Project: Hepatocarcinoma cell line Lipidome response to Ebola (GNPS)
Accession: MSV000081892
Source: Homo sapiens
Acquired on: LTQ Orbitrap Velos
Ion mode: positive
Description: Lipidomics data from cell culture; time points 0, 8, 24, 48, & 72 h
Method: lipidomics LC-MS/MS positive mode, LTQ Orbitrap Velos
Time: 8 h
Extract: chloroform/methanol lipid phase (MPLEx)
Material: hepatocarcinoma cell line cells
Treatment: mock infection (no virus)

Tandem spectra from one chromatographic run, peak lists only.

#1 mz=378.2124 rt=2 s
mz | rel_int
95.1044 | 21.0
97.0231 | 46.1
99.0413 | 74.7
109.1087 | 11.1
111.1111 | 36.6
113.0308 | 48.6
115.0316 | 47.3
123.0909 | 30.9
125.1480 | 26.7
131.0485 | 11.3
135.1426 | 10.6
141.1311 | 48.2
151.0789 | 13.0
153.0221 | 11.0
155.0972 | 17.3
156.9770 | 63.7
159.0713 | 22.6
191.0695 | 11.2
248.1985 | 50.5
250.0458 | 10.5
295.1701 | 11.4
315.2413 | 14.4
318.2633 | 22.8
333.1528 | 11.6
336.3535 | 10.5
343.1672 | 31.9
360.1483 | 100.0
361.2803 | 91.8

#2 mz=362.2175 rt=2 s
mz | rel_int
97.0799 | 16.1
99.1252 | 19.6
101.0378 | 10.6
109.1025 | 4.2
111.1067 | 7.9
113.1189 | 15.8
123.0819 | 11.2
125.1012 | 3.8
127.0534 | 4.3
139.1687 | 4.8
141.1219 | 5.4
157.0855 | 16.3
181.1646 | 6.2
215.1059 | 4.3
232.1084 | 10.1
285.2711 | 4.0
295.2333 | 3.1
299.1615 | 4.0
302.2028 | 3.8
317.2129 | 5.1
327.2855 | 9.5
343.2684 | 3.8
344.3801 | 17.2
345.1609 | 100.0
345.9082 | 3.7

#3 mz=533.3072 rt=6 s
mz | rel_int
255.1325 | 7.9
271.1868 | 7.4
285.0859 | 7.4
329.1543 | 8.0
343.0368 | 17.2
345.3127 | 11.7
347.2893 | 7.6
360.2511 | 7.3
403.3604 | 35.7
411.3378 | 7.4
413.2672 | 18.3
435.0198 | 16.6
445.3236 | 14.3
456.2642 | 8.9
457.3504 | 9.4
459.3697 | 12.3
471.5114 | 11.1
473.1636 | 32.5
475.3318 | 14.0
489.3688 | 7.6
497.3943 | 15.6
498.3406 | 28.0
514.4000 | 9.6
515.3688 | 100.0
516.3942 | 54.9
521.7568 | 17.4
524.9684 | 57.9
527.6648 | 14.2

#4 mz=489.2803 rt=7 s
mz | rel_int
195.1460 | 7.9
211.0872 | 10.9
225.1403 | 8.2
255.0722 | 8.8
283.1732 | 14.8
297.3492 | 7.3
300.7900 | 10.2
303.2357 | 7.3
357.1669 | 10.9
359.2895 | 34.3
369.0804 | 19.4
391.0578 | 13.3
401.0641 | 10.8
412.2482 | 9.7
413.1251 | 10.2
415.2203 | 11.2
426.8515 | 8.1
429.2010 | 14.9
431.1472 | 13.1
445.3513 | 13.0
453.1233 | 10.4
454.2252 | 16.4
461.2504 | 7.8
470.4676 | 20.0
471.2072 | 100.0
472.2198 | 73.9
477.9908 | 9.0
480.7771 | 71.2

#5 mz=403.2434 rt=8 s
mz | rel_int
99.0873 | 6.0
123.1247 | 8.3
142.9848 | 4.8
181.0709 | 5.1
195.0959 | 8.6
197.1019 | 4.7
255.1552 | 10.1
271.1523 | 9.3
283.0789 | 11.9
285.3327 | 5.3
287.0106 | 5.9
305.1693 | 8.1
325.3620 | 4.8
326.3648 | 8.6
327.3681 | 4.8
329.2876 | 5.6
339.3414 | 5.5
341.1932 | 8.5
343.1801 | 8.8
345.2800 | 4.9
357.3015 | 10.2
358.2157 | 9.3
359.2939 | 5.1
367.3312 | 10.3
368.3183 | 7.0
375.2511 | 7.1
385.1595 | 100.0
386.2196 | 63.2

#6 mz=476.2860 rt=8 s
mz | rel_int
113.0071 | 6.1
123.0246 | 7.7
195.1024 | 4.9
197.1445 | 5.1
291.2347 | 5.3
321.1336 | 6.1
346.2592 | 7.8
347.2756 | 18.1
349.1428 | 4.8
357.2186 | 12.6
377.0402 | 5.7
379.1848 | 11.7
389.3231 | 9.0
400.2124 | 8.0
401.1239 | 5.8
403.1761 | 6.3
413.2398 | 5.2
415.3636 | 5.0
417.1329 | 20.0
419.2629 | 9.0
431.3885 | 8.9
433.2284 | 9.6
441.2643 | 16.0
442.2899 | 14.1
458.4859 | 23.4
459.2653 | 100.0
460.3060 | 57.3
468.9063 | 4.8

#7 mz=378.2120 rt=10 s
mz | rel_int
99.0468 | 73.4
109.1038 | 12.7
111.0381 | 26.4
113.0356 | 50.6
115.0242 | 50.8
123.0927 | 22.6
137.1568 | 10.4
139.1612 | 9.7
141.0741 | 35.5
155.1882 | 17.4
157.1303 | 52.4
169.1217 | 13.8
171.1631 | 25.3
191.1857 | 8.2
213.1732 | 10.2
220.1933 | 7.0
231.1419 | 8.1
248.1773 | 29.1
256.9152 | 7.3
295.1825 | 7.1
301.1575 | 12.3
318.2704 | 9.9
332.3226 | 7.0
342.3372 | 7.1
343.2325 | 15.5
359.3427 | 9.2
360.2820 | 76.8
361.2076 | 100.0

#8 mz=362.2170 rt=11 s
mz | rel_int
97.1189 | 14.1
99.1212 | 16.2
109.1081 | 3.6
113.0876 | 10.6
115.0913 | 8.0
122.9840 | 6.0
137.1097 | 3.1
141.1378 | 4.4
153.1806 | 3.5
157.0825 | 7.6
181.2334 | 4.9
215.0734 | 3.8
232.2321 | 6.1
271.2029 | 3.0
299.2418 | 3.9
302.3675 | 3.5
326.3964 | 3.3
327.2447 | 4.5
344.1961 | 22.1
345.1886 | 100.0

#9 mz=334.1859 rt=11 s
mz | rel_int
99.0722 | 8.6
109.0382 | 8.9
111.1519 | 13.7
115.1277 | 21.6
123.0298 | 10.3
124.0460 | 3.2
127.1147 | 4.4
131.1062 | 7.2
139.0774 | 6.5
141.1196 | 8.2
149.1422 | 14.6
155.1485 | 3.9
157.1059 | 16.3
167.0892 | 17.8
169.1529 | 20.2
171.1056 | 27.4
197.1648 | 4.3
215.1963 | 5.9
229.1907 | 3.8
241.1719 | 3.9
274.3299 | 11.4
299.2923 | 9.4
316.2140 | 26.3
317.2037 | 100.0

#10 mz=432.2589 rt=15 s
mz | rel_int
100.0747 | 3.7
113.1504 | 6.0
123.1145 | 7.3
127.1011 | 4.7
209.1396 | 3.9
211.1826 | 3.8
215.2354 | 3.7
233.2168 | 4.3
269.2300 | 3.7
275.2417 | 5.5
279.2622 | 5.2
287.3161 | 3.8
289.0911 | 3.8
303.2711 | 12.8
313.3087 | 4.8
335.1991 | 11.3
345.2723 | 6.1
369.4384 | 8.1
370.3463 | 4.9
373.2708 | 9.5
375.2415 | 11.0
382.3074 | 4.0
387.3665 | 9.5
389.4336 | 3.9
397.3381 | 7.5
398.2736 | 15.0
415.2652 | 74.8
416.3371 | 100.0

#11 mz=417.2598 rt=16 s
mz | rel_int
137.0605 | 4.8
191.1766 | 4.5
210.9689 | 7.1
213.1554 | 8.3
241.1554 | 4.5
255.2014 | 15.5
275.3018 | 4.4
277.2015 | 7.5
285.1716 | 10.9
287.1608 | 6.4
297.2176 | 21.0
307.2223 | 4.6
313.2533 | 6.2
318.9263 | 4.9
329.2177 | 24.8
333.2549 | 5.4
339.3598 | 4.3
340.2477 | 9.7
343.2635 | 8.4
357.2051 | 24.9
359.3199 | 10.0
371.2145 | 12.2
372.4281 | 6.3
381.3407 | 10.1
382.3914 | 18.3
387.2812 | 5.8
399.2402 | 90.4
400.2454 | 100.0

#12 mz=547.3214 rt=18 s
mz | rel_int
123.0776 | 8.5
219.1531 | 7.5
237.2529 | 10.3
245.1463 | 7.1
253.1361 | 8.3
301.1939 | 8.2
303.2363 | 7.2
311.2448 | 9.2
313.2345 | 8.5
343.3068 | 7.6
359.2806 | 8.4
374.2520 | 8.0
386.9966 | 8.5
415.2886 | 11.2
417.2265 | 42.0
427.3249 | 16.4
449.0260 | 13.7
459.3934 | 13.2
471.4061 | 11.5
487.3864 | 30.2
489.3693 | 16.2
503.3773 | 11.9
511.3766 | 12.4
512.3986 | 26.5
515.3563 | 8.2
528.7014 | 21.7
529.3773 | 100.0
530.3629 | 47.6

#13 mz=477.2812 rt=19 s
mz | rel_int
113.0920 | 5.3
123.0416 | 8.6
137.0603 | 4.2
157.0093 | 6.6
233.1261 | 4.8
291.2336 | 4.5
319.2373 | 4.3
345.2857 | 5.8
346.2485 | 7.3
347.3164 | 15.6
357.1276 | 8.6
365.1806 | 5.2
377.2757 | 4.5
379.0222 | 10.0
389.3131 | 5.9
400.2915 | 4.4
401.3991 | 4.8
402.3058 | 4.9
403.2684 | 7.7
413.3437 | 6.0
415.3179 | 4.6
417.2228 | 13.1
419.2480 | 12.5
431.2209 | 11.3
441.0738 | 8.6
442.2957 | 8.6
459.2415 | 100.0
460.2395 | 50.5

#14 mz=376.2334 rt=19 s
mz | rel_int
97.1140 | 10.6
99.0268 | 39.2
101.1130 | 6.1
111.0347 | 5.9
113.0682 | 8.2
115.0737 | 5.9
123.0566 | 5.9
125.1293 | 4.0
141.0448 | 6.0
142.1698 | 3.5
157.0520 | 55.7
169.0959 | 10.3
171.1967 | 5.4
181.1209 | 5.2
183.1344 | 3.1
215.1984 | 3.3
246.1645 | 4.2
299.1273 | 7.3
301.1864 | 4.9
313.2621 | 6.6
316.2724 | 4.0
325.2048 | 3.2
331.3383 | 3.4
340.2955 | 3.9
341.2355 | 31.4
357.1541 | 3.1
358.2602 | 20.3
359.1561 | 100.0

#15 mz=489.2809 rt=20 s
mz | rel_int
137.1397 | 7.6
211.1257 | 9.2
267.1760 | 7.7
273.2274 | 8.4
283.1233 | 17.5
299.1865 | 9.1
340.8907 | 7.3
345.2036 | 14.3
357.1306 | 11.5
359.2074 | 27.9
369.1048 | 28.9
375.2666 | 7.5
389.2823 | 8.4
391.0398 | 11.4
401.2756 | 21.1
412.3372 | 7.3
413.4305 | 9.1
415.2615 | 8.8
429.2182 | 14.4
431.3719 | 10.1
443.2385 | 11.8
453.1701 | 12.7
454.3097 | 14.2
471.2075 | 100.0
472.2621 | 72.9
477.9185 | 7.5
480.7425 | 59.3
489.2806 | 13.6

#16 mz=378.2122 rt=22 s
mz | rel_int
97.1063 | 67.7
99.0645 | 74.1
101.1171 | 33.9
111.0744 | 57.0
113.1194 | 71.7
115.0800 | 71.4
123.1440 | 38.1
137.1058 | 16.1
141.1372 | 30.8
142.1458 | 16.8
157.1394 | 55.8
169.1896 | 16.4
171.2051 | 11.2
173.1016 | 13.8
191.2336 | 15.8
231.1445 | 38.6
248.2552 | 52.9
277.8109 | 12.6
311.2367 | 13.0
315.2010 | 15.2
318.2033 | 24.4
327.2550 | 11.9
332.3355 | 13.8
333.4080 | 14.8
342.1881 | 15.8
343.2455 | 47.0
360.1827 | 96.3
361.2636 | 100.0

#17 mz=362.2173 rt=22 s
mz | rel_int
95.1006 | 4.4
101.0622 | 10.5
111.1263 | 5.7
113.0205 | 19.4
115.0815 | 5.4
123.0664 | 8.1
131.0823 | 4.0
141.1335 | 4.2
157.0583 | 11.6
215.1743 | 3.4
232.2759 | 7.9
271.2874 | 3.1
285.2206 | 3.9
295.2505 | 3.5
299.2216 | 4.7
302.1899 | 3.9
317.2368 | 8.4
327.1181 | 10.7
343.3445 | 5.7
344.2534 | 15.8
345.1878 | 100.0

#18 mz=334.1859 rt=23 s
mz | rel_int
95.1207 | 9.3
97.1079 | 20.2
99.0739 | 15.9
101.1356 | 24.6
109.0896 | 16.2
111.1338 | 4.4
113.0435 | 12.0
115.0685 | 25.9
130.9594 | 6.7
139.1358 | 11.4
141.0713 | 6.3
149.0856 | 13.6
153.1449 | 5.1
157.1363 | 15.6
159.0601 | 4.2
167.0462 | 8.4
169.1838 | 12.0
171.1495 | 20.7
181.1511 | 4.8
204.1683 | 5.7
229.1332 | 5.3
257.2291 | 5.2
274.2629 | 6.0
289.2692 | 8.9
290.2211 | 5.7
299.1725 | 20.5
316.2489 | 31.0
317.2147 | 100.0

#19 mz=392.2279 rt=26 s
mz | rel_int
95.1200 | 7.1
99.0725 | 31.5
111.0485 | 19.6
113.0036 | 33.8
115.0915 | 19.0
123.1025 | 8.1
125.1595 | 11.6
127.1235 | 6.6
131.1306 | 5.5
139.1474 | 7.1
153.1817 | 6.5
157.1043 | 23.6
167.1223 | 5.9
169.1214 | 7.9
171.1653 | 6.9
177.2136 | 5.6
262.1369 | 10.2
278.2698 | 7.0
280.3172 | 6.7
295.1935 | 6.3
315.1910 | 6.7
329.2742 | 7.8
332.3650 | 8.8
341.1586 | 11.1
356.2181 | 9.1
357.2309 | 29.4
374.3486 | 81.4
375.1779 | 100.0

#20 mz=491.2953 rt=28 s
mz | rel_int
111.0617 | 24.5
113.0981 | 31.3
115.0774 | 22.1
123.0441 | 25.9
137.0692 | 17.5
139.1730 | 11.6
141.1259 | 16.7
153.1751 | 12.2
157.1611 | 30.2
243.1594 | 14.0
248.1984 | 16.1
287.1851 | 9.5
345.2188 | 12.3
362.0879 | 100.0
364.1820 | 9.6
404.3481 | 13.9
415.2682 | 13.4
417.2740 | 11.8
425.3173 | 10.6
429.3624 | 23.6
432.2448 | 37.8
441.3256 | 11.4
447.3255 | 13.7
456.2879 | 14.0
457.2434 | 53.8
473.5280 | 47.9
474.3920 | 84.0
475.2107 | 98.7

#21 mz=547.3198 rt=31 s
mz | rel_int
123.1338 | 11.5
195.1117 | 12.3
285.1948 | 8.9
311.1886 | 12.2
343.2277 | 10.4
357.2736 | 11.3
359.1502 | 8.3
405.2008 | 10.5
415.3193 | 11.7
417.1960 | 53.9
427.3091 | 17.9
443.2209 | 9.7
449.2407 | 19.2
459.4378 | 14.5
471.3755 | 8.5
473.4279 | 10.3
485.3800 | 8.8
487.3114 | 23.3
489.1072 | 21.4
501.3751 | 12.8
503.1647 | 23.4
511.4360 | 14.9
512.3204 | 35.7
515.3989 | 11.6
528.5714 | 21.1
529.4059 | 100.0
530.3447 | 67.1
536.4748 | 10.0

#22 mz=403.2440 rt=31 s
mz | rel_int
123.1231 | 11.1
137.1511 | 8.8
183.1392 | 7.4
193.1350 | 7.7
197.1634 | 11.7
211.1182 | 10.7
247.2442 | 9.4
255.0399 | 19.1
271.2061 | 10.7
273.2004 | 8.7
283.1780 | 16.6
305.2031 | 10.7
315.2559 | 8.3
326.2672 | 14.7
329.2476 | 26.2
341.3242 | 8.1
343.2770 | 19.5
345.2612 | 20.4
357.3065 | 15.8
358.3395 | 7.6
359.2805 | 10.0
361.2928 | 15.2
367.2065 | 25.6
368.3532 | 14.4
375.2716 | 7.0
384.4492 | 19.0
385.3247 | 100.0
386.2775 | 63.2

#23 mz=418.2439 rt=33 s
mz | rel_int
123.0673 | 9.0
137.1628 | 4.2
139.1623 | 4.4
181.1281 | 4.1
207.1828 | 4.6
245.2665 | 4.4
263.0805 | 4.1
275.2430 | 4.5
281.2679 | 4.0
289.0348 | 6.1
299.1633 | 6.0
305.1920 | 3.9
321.0169 | 6.6
331.1537 | 4.2
343.2937 | 4.0
345.3328 | 8.6
355.3813 | 4.4
357.3522 | 4.3
359.2459 | 9.8
361.3010 | 5.4
363.2044 | 4.2
373.3337 | 8.0
375.2818 | 4.5
377.2961 | 4.5
383.3195 | 9.7
384.2506 | 10.6
401.3080 | 100.0
402.2247 | 42.5

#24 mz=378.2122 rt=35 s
mz | rel_int
99.1346 | 74.3
101.1294 | 25.1
107.0730 | 7.7
109.1293 | 14.0
111.1500 | 41.2
113.0464 | 39.0
115.1256 | 58.0
123.1376 | 33.8
125.1041 | 20.7
127.0993 | 9.4
129.1101 | 12.0
141.0878 | 42.9
155.1910 | 15.4
157.1400 | 56.9
159.1664 | 27.1
169.0736 | 11.2
171.1832 | 10.7
213.1758 | 7.6
231.1472 | 30.8
248.2310 | 65.1
287.7791 | 8.8
318.1809 | 12.1
327.1835 | 9.2
331.3661 | 10.0
342.2643 | 9.1
343.0696 | 23.4
360.3899 | 79.5
361.1856 | 100.0

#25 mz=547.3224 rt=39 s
mz | rel_int
123.0613 | 9.2
237.0619 | 10.5
303.2381 | 8.9
311.1725 | 17.6
327.2337 | 8.3
335.3159 | 7.7
341.1876 | 12.0
343.2272 | 8.1
357.2313 | 7.6
359.0984 | 11.9
415.2074 | 8.2
417.1723 | 72.5
427.2438 | 17.2
449.0879 | 24.4
459.2894 | 13.9
470.4635 | 9.4
471.3598 | 9.9
473.3573 | 12.7
487.3595 | 22.3
489.3492 | 16.3
494.1391 | 8.7
501.4342 | 17.0
503.2611 | 16.8
511.4800 | 14.6
512.3831 | 21.0
529.1910 | 100.0
530.3223 | 56.5
538.6508 | 13.1

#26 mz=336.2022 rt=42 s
mz | rel_int
85.0816 | 3.3
95.1326 | 9.8
99.1291 | 6.4
101.1159 | 9.5
113.1233 | 6.3
115.1148 | 5.5
123.1216 | 17.4
137.1790 | 6.2
138.1114 | 3.2
155.1701 | 4.7
159.1796 | 3.6
178.1981 | 3.6
179.2285 | 3.3
189.2318 | 4.0
204.0263 | 4.6
220.1718 | 4.1
222.2148 | 8.0
248.2909 | 4.9
262.3125 | 4.8
269.3062 | 3.6
275.2170 | 3.2
276.1720 | 11.8
285.1127 | 13.0
300.3195 | 12.8
301.2701 | 12.9
308.2622 | 4.1
318.2294 | 100.0
319.2406 | 42.2

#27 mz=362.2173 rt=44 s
mz | rel_int
95.1295 | 6.8
97.1226 | 16.6
99.0171 | 28.7
101.1203 | 9.0
111.1429 | 6.2
113.1408 | 21.7
115.1500 | 6.8
123.1647 | 10.5
125.1414 | 4.6
137.0708 | 10.0
141.1675 | 4.2
157.1685 | 12.3
181.1747 | 4.6
215.1531 | 4.2
223.0639 | 5.9
232.0568 | 5.2
243.2436 | 4.3
285.1554 | 7.0
295.2966 | 4.6
299.0520 | 3.7
302.3025 | 3.8
311.3487 | 3.2
316.0526 | 3.8
317.0770 | 3.1
327.0804 | 12.5
344.3580 | 24.0
345.2026 | 100.0
347.3531 | 4.5

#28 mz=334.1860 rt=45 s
mz | rel_int
97.0805 | 20.1
99.0905 | 20.6
101.1231 | 19.5
109.1370 | 24.3
113.0437 | 17.9
115.1177 | 18.6
121.0568 | 5.2
123.0820 | 14.6
131.1013 | 9.1
139.0783 | 8.1
141.1496 | 11.1
149.1632 | 21.9
157.0807 | 9.1
164.8598 | 5.1
167.1412 | 12.3
171.0856 | 18.6
187.1817 | 10.8
204.2286 | 12.2
207.0983 | 5.0
225.1986 | 5.0
257.2834 | 7.2
267.0872 | 6.5
271.2335 | 5.9
274.1530 | 9.3
298.3253 | 8.5
299.1975 | 17.7
316.3049 | 63.2
317.1494 | 100.0

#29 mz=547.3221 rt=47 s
mz | rel_int
181.0365 | 8.2
237.2559 | 13.9
257.2087 | 8.5
285.1304 | 8.9
311.3329 | 18.2
343.2838 | 12.0
357.1490 | 10.6
374.2635 | 9.3
387.1431 | 7.5
415.2983 | 8.5
417.1388 | 52.6
427.3687 | 16.0
433.3332 | 7.1
449.2032 | 23.9
459.3466 | 15.2
470.3304 | 9.2
471.4927 | 6.9
473.0613 | 12.8
485.4268 | 10.7
487.0293 | 21.3
489.2682 | 18.2
501.3391 | 13.7
503.2562 | 11.0
511.4612 | 14.4
512.4123 | 28.1
515.3690 | 12.4
529.1528 | 100.0
530.3788 | 42.3

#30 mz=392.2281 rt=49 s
mz | rel_int
97.0569 | 23.1
99.0741 | 28.4
101.1374 | 6.8
109.1273 | 6.7
111.0882 | 11.1
113.0218 | 38.3
115.1166 | 17.4
123.0870 | 13.1
125.1117 | 7.4
127.0803 | 11.6
141.1397 | 8.6
149.0827 | 7.5
157.1080 | 35.6
167.1308 | 12.2
171.0498 | 16.0
262.1668 | 14.9
280.2317 | 9.4
301.1098 | 7.2
329.2517 | 16.6
332.2014 | 8.7
333.2824 | 7.8
341.1428 | 12.2
346.2455 | 7.0
347.3357 | 7.4
356.4097 | 7.6
357.2290 | 25.9
374.3274 | 88.1
375.2411 | 100.0

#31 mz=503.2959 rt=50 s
mz | rel_int
123.1000 | 9.7
157.1086 | 7.7
255.1640 | 11.5
256.2660 | 7.8
264.2412 | 20.7
265.2682 | 8.0
281.1073 | 10.7
286.2051 | 12.3
311.2214 | 8.9
327.2305 | 7.9
329.2041 | 8.4
359.1816 | 11.1
371.3226 | 12.8
373.2135 | 30.0
383.2239 | 12.7
403.2807 | 9.0
405.0058 | 48.3
415.1411 | 20.0
427.2965 | 9.0
443.2163 | 15.9
444.2919 | 8.5
445.3387 | 17.4
457.4069 | 8.1
459.4346 | 9.2
467.2017 | 18.4
468.3017 | 19.0
485.2119 | 100.0
486.2788 | 58.4

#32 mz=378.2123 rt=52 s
mz | rel_int
97.0609 | 65.6
99.1144 | 67.0
101.1258 | 43.0
109.0897 | 9.4
111.0930 | 26.8
115.1324 | 78.3
117.0672 | 8.2
123.0797 | 43.5
137.0722 | 12.2
141.0807 | 33.9
157.1367 | 45.7
158.1727 | 8.6
159.1807 | 12.9
171.1536 | 11.4
179.2177 | 10.9
181.1912 | 10.2
182.8412 | 10.6
248.1363 | 71.2
277.2649 | 9.0
280.3206 | 8.3
311.2561 | 15.8
315.3110 | 7.7
318.3338 | 17.2
332.1955 | 9.2
343.3082 | 20.4
359.4291 | 9.9
360.2151 | 100.0
361.2851 | 95.6

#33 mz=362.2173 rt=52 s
mz | rel_int
95.0654 | 4.8
97.0633 | 18.6
99.0241 | 26.8
100.9826 | 8.9
109.1213 | 4.4
111.1326 | 14.4
113.0635 | 15.4
115.0945 | 13.0
123.0620 | 10.5
137.1284 | 5.3
141.1048 | 6.2
157.0053 | 9.4
181.1206 | 6.5
232.2033 | 5.8
295.1544 | 3.7
299.2010 | 4.9
302.3503 | 3.7
327.2054 | 9.1
343.2075 | 5.6
344.3429 | 16.0
345.1777 | 100.0

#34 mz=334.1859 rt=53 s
mz | rel_int
97.0852 | 33.8
99.1001 | 13.2
101.0655 | 29.0
109.1275 | 22.7
111.1062 | 14.1
113.0314 | 28.8
115.0834 | 27.1
121.1180 | 7.4
123.1415 | 16.5
125.0636 | 9.6
131.1402 | 15.5
149.0768 | 19.1
153.1257 | 9.3
155.1533 | 8.5
157.1184 | 16.1
164.0370 | 9.0
167.1189 | 20.4
169.1754 | 22.4
171.1660 | 21.6
203.0414 | 8.5
204.1793 | 11.0
271.0740 | 10.5
274.2534 | 9.2
288.2059 | 7.1
299.2619 | 15.6
306.2596 | 9.6
316.3926 | 48.1
317.1748 | 100.0

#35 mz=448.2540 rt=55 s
mz | rel_int
97.1004 | 11.1
99.0176 | 14.7
101.1375 | 8.7
109.0679 | 11.9
111.1376 | 9.6
113.0827 | 14.2
115.1102 | 17.0
123.0812 | 14.9
125.0783 | 7.5
137.0856 | 7.2
157.1148 | 11.9
165.1733 | 6.0
169.0772 | 22.0
171.1527 | 6.2
187.0532 | 9.1
204.2015 | 9.7
301.2303 | 6.3
318.2233 | 41.5
371.3338 | 12.1
381.3118 | 7.2
385.2996 | 8.3
388.3312 | 6.1
397.3447 | 8.1
412.3879 | 6.7
413.2669 | 25.3
429.4897 | 7.2
430.3626 | 27.8
431.2422 | 100.0

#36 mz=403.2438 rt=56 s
mz | rel_int
123.1523 | 13.0
141.0250 | 4.9
181.2255 | 6.1
183.1396 | 4.9
195.1542 | 5.4
255.2148 | 10.3
267.1434 | 4.9
271.2313 | 11.9
273.1356 | 8.4
277.2744 | 5.7
283.2436 | 15.1
291.2531 | 8.3
305.1584 | 19.0
315.1422 | 7.5
319.3298 | 5.4
326.2661 | 10.0
329.2443 | 14.6
339.2596 | 6.3
343.1104 | 21.0
345.3009 | 9.5
357.1902 | 17.5
359.2830 | 13.8
361.3788 | 6.3
367.3357 | 13.7
368.2691 | 15.4
385.3278 | 100.0
386.2346 | 75.6
403.2386 | 8.2

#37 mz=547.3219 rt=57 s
mz | rel_int
267.1856 | 12.5
271.1616 | 10.7
284.8686 | 9.8
303.1755 | 13.1
311.2418 | 14.9
332.6997 | 9.9
341.2897 | 9.4
343.1249 | 12.6
359.2365 | 16.4
416.3449 | 10.5
417.2205 | 83.4
427.2345 | 34.0
431.2475 | 9.9
433.3224 | 10.3
449.0995 | 25.5
459.2278 | 26.1
471.3089 | 15.8
472.5237 | 10.1
473.2820 | 15.0
487.4160 | 26.6
489.2843 | 22.9
501.2897 | 13.0
503.3913 | 12.2
511.3316 | 25.2
512.2335 | 24.0
515.4429 | 10.0
529.2335 | 100.0
530.2748 | 52.1

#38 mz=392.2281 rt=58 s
mz | rel_int
97.1158 | 23.7
99.0317 | 28.1
101.0665 | 11.4
107.0288 | 5.6
111.1072 | 16.5
113.0821 | 26.0
115.0697 | 18.9
123.1346 | 7.3
125.1037 | 6.9
127.1475 | 9.1
131.1097 | 5.9
149.0942 | 6.6
157.1799 | 29.3
169.1849 | 11.2
171.1617 | 11.3
187.1861 | 6.8
245.1822 | 6.1
262.2018 | 8.6
280.2090 | 5.4
329.1869 | 17.9
332.1949 | 10.5
334.2617 | 9.2
341.3072 | 15.4
356.3282 | 15.1
357.2010 | 46.7
373.3659 | 9.2
374.2796 | 59.2
375.1855 | 100.0

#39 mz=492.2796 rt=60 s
mz | rel_int
99.1049 | 14.1
111.0992 | 18.8
113.0820 | 30.2
115.1507 | 18.3
123.0533 | 36.5
125.1068 | 10.5
153.1163 | 10.4
157.1077 | 39.9
165.1463 | 13.5
169.1385 | 12.8
187.0874 | 14.8
215.1537 | 14.4
248.1903 | 16.4
287.1330 | 14.5
335.1311 | 12.2
362.2499 | 85.0
415.2955 | 14.1
429.3159 | 18.3
432.2698 | 37.5
439.1877 | 15.3
441.2298 | 19.3
445.3018 | 16.8
448.3238 | 10.9
456.4905 | 18.0
457.3146 | 66.5
474.4064 | 91.4
475.2671 | 100.0
484.0299 | 11.4

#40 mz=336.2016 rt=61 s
mz | rel_int
97.1282 | 6.0
101.1339 | 8.4
113.0838 | 6.4
123.1106 | 7.1
131.1016 | 4.0
137.1051 | 5.1
138.1605 | 3.1
157.1686 | 3.6
164.1970 | 7.6
195.1993 | 3.8
204.0481 | 3.5
218.1830 | 4.1
222.1894 | 16.6
248.2395 | 6.1
260.2504 | 4.1
264.1374 | 3.0
276.0886 | 8.1
278.3033 | 4.9
285.3007 | 6.6
290.3034 | 6.3
292.2155 | 5.9
294.2883 | 4.5
300.2115 | 11.3
308.3517 | 7.4
318.2094 | 100.0
319.2043 | 48.7

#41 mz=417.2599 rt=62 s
mz | rel_int
99.1024 | 11.1
111.0632 | 4.2
113.1205 | 8.5
123.1155 | 8.6
127.1297 | 4.3
139.0584 | 4.5
141.0356 | 4.0
151.1740 | 3.1
153.1276 | 4.4
157.0456 | 9.3
167.0892 | 3.8
169.1748 | 7.5
171.1227 | 5.1
177.1828 | 4.7
181.2017 | 3.2
288.2768 | 3.8
330.2381 | 3.7
341.2952 | 12.9
343.2366 | 4.5
355.2491 | 4.5
367.2843 | 5.2
373.4043 | 3.9
382.4230 | 6.6
383.2480 | 26.2
400.4912 | 26.2
401.2704 | 100.0

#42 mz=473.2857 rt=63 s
mz | rel_int
181.1778 | 10.9
211.1742 | 15.6
213.0511 | 9.7
226.9994 | 12.2
255.2997 | 20.1
267.2427 | 17.6
269.1953 | 15.7
283.2395 | 24.9
285.1192 | 9.5
341.1139 | 21.4
343.1668 | 39.0
353.2770 | 19.2
357.2469 | 11.3
369.2953 | 14.5
375.1164 | 26.3
385.3164 | 23.0
397.1758 | 11.1
399.3029 | 13.0
410.3175 | 9.7
413.2489 | 26.1
415.2445 | 26.3
427.2594 | 21.3
428.2799 | 10.7
437.2114 | 16.2
438.2534 | 22.9
454.4245 | 22.4
455.3104 | 100.0
456.3707 | 90.1

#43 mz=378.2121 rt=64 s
mz | rel_int
85.0380 | 17.6
95.0770 | 22.9
97.0880 | 70.6
99.0757 | 80.4
101.0178 | 29.2
111.1410 | 29.4
113.0304 | 58.8
115.0766 | 100.0
121.1252 | 18.1
123.0862 | 44.4
125.0246 | 19.6
131.1123 | 12.9
139.0197 | 17.5
141.1295 | 58.8
142.1501 | 21.5
155.0569 | 25.6
157.1792 | 78.9
159.0830 | 10.8
227.0971 | 11.9
231.1601 | 18.8
248.0623 | 62.4
311.3005 | 10.8
315.1136 | 12.9
318.1369 | 19.3
343.1624 | 22.4
360.3969 | 95.7
361.2115 | 74.6
361.8328 | 11.5

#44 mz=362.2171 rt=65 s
mz | rel_int
93.0918 | 3.4
95.1212 | 5.1
97.0851 | 24.8
99.0522 | 20.9
111.1101 | 13.9
113.0338 | 19.1
115.1468 | 11.9
123.1423 | 12.8
131.1349 | 3.6
137.0594 | 4.0
139.0505 | 4.4
141.1729 | 6.6
157.1903 | 10.2
159.2033 | 3.5
165.1790 | 4.7
171.0725 | 6.6
181.2044 | 6.0
215.1782 | 7.6
232.1933 | 6.4
271.2361 | 5.6
285.2086 | 3.6
287.2037 | 5.4
303.2823 | 3.4
316.3235 | 4.9
320.3773 | 4.1
327.2442 | 19.8
344.3103 | 41.6
345.1671 | 100.0

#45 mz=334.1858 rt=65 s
mz | rel_int
95.1225 | 5.2
97.1311 | 25.3
99.0696 | 18.5
101.1271 | 26.2
109.0740 | 18.2
113.0680 | 18.0
115.1351 | 17.9
127.0779 | 6.6
141.1217 | 15.1
149.1294 | 6.0
155.0951 | 14.0
161.1215 | 5.2
167.1910 | 12.5
169.1581 | 18.8
171.1529 | 23.0
181.2210 | 5.9
204.1972 | 9.7
217.2652 | 5.1
243.1930 | 6.6
257.2617 | 8.6
271.2292 | 8.1
274.2096 | 5.6
288.3225 | 5.0
289.2036 | 10.7
299.2733 | 18.1
315.2090 | 6.0
316.3554 | 36.4
317.2133 | 100.0

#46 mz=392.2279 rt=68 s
mz | rel_int
97.1177 | 17.7
99.0832 | 24.3
101.1070 | 7.6
109.1259 | 7.8
111.1089 | 13.3
113.0786 | 29.5
115.0813 | 20.3
123.0746 | 9.0
125.1296 | 8.3
127.0678 | 13.8
137.0943 | 5.3
141.1288 | 8.5
149.0695 | 5.0
156.9968 | 23.5
167.0997 | 8.2
171.1188 | 8.5
185.1823 | 4.9
262.2431 | 9.1
279.2045 | 7.0
280.2242 | 6.6
329.1613 | 11.6
332.2737 | 9.5
341.2842 | 7.0
350.3559 | 6.1
357.1786 | 29.8
373.4055 | 8.7
374.2429 | 53.9
375.2779 | 100.0

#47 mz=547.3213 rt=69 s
mz | rel_int
123.0602 | 12.2
237.2339 | 17.7
285.1251 | 12.1
303.2180 | 12.0
311.2514 | 28.4
317.2475 | 11.4
329.3345 | 12.4
343.2440 | 13.7
375.2524 | 11.8
401.2553 | 16.1
417.3175 | 52.4
427.2467 | 17.1
443.4241 | 13.3
449.1845 | 26.4
458.7779 | 14.8
459.4833 | 15.1
470.3351 | 13.4
471.2393 | 17.5
473.3362 | 17.0
487.1678 | 21.9
489.2908 | 26.9
503.3370 | 26.6
511.4295 | 19.5
512.3102 | 48.0
528.8129 | 48.4
529.4438 | 100.0
530.4034 | 63.3
538.8573 | 21.3

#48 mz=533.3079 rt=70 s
mz | rel_int
123.1125 | 10.1
183.2057 | 8.1
253.2477 | 8.2
255.2425 | 11.1
303.1737 | 8.0
343.2465 | 9.6
359.2492 | 10.9
375.3171 | 7.5
403.3450 | 32.4
413.2913 | 26.3
435.0517 | 14.1
445.2929 | 18.6
456.4609 | 11.0
457.3952 | 10.0
458.3762 | 7.3
459.3393 | 12.3
470.3661 | 8.4
471.4128 | 8.1
473.3759 | 19.1
475.3397 | 20.3
486.3306 | 10.1
487.4990 | 9.3
489.3951 | 9.3
497.5896 | 11.5
498.4247 | 22.3
515.2862 | 100.0
516.3549 | 52.3
524.9263 | 66.7

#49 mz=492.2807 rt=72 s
mz | rel_int
99.1004 | 11.6
111.1107 | 19.5
113.0370 | 30.2
115.0979 | 21.5
121.1507 | 9.0
123.0243 | 30.9
141.0815 | 15.9
153.1472 | 11.3
157.0851 | 33.1
171.1840 | 13.8
181.1496 | 9.6
213.1983 | 11.7
215.1523 | 9.3
248.2147 | 13.0
319.1950 | 9.9
329.3214 | 9.9
361.3184 | 10.7
362.2472 | 73.1
415.2159 | 14.6
417.3502 | 9.0
429.2257 | 18.0
432.2408 | 50.8
434.3564 | 9.6
448.1777 | 9.9
457.3112 | 41.5
474.3965 | 79.8
475.3340 | 100.0
483.4421 | 9.5

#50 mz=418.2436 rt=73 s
mz | rel_int
111.1190 | 5.4
135.1596 | 5.2
211.2300 | 5.0
255.0944 | 6.2
275.1320 | 6.1
289.2730 | 5.6
299.1399 | 5.6
305.1534 | 10.1
315.2651 | 5.6
319.1820 | 9.0
321.0706 | 7.1
331.2784 | 5.8
341.2502 | 7.3
342.3068 | 6.4
345.2968 | 6.2
355.3498 | 6.3
359.3503 | 18.5
361.3414 | 16.9
363.4408 | 5.9
365.3617 | 5.0
373.2493 | 12.4
374.3726 | 6.5
375.3013 | 9.5
383.3361 | 6.6
384.2036 | 15.9
401.3301 | 100.0
402.1959 | 51.3
403.2366 | 4.9

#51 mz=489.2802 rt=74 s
mz | rel_int
123.0558 | 15.5
177.1808 | 6.7
225.0772 | 10.1
283.1959 | 10.3
299.1566 | 8.4
301.2352 | 10.4
313.1487 | 9.2
329.2081 | 7.0
341.1696 | 6.8
357.1774 | 7.7
359.2776 | 19.5
369.1675 | 19.5
391.1352 | 19.4
399.0290 | 8.5
401.2261 | 19.1
412.4200 | 10.1
415.2498 | 8.7
426.3092 | 10.0
427.3872 | 6.8
429.2147 | 12.7
431.2554 | 14.0
433.1762 | 9.3
445.3166 | 9.4
453.3308 | 12.3
454.2783 | 18.5
471.1588 | 84.5
472.2705 | 100.0
480.8237 | 83.4
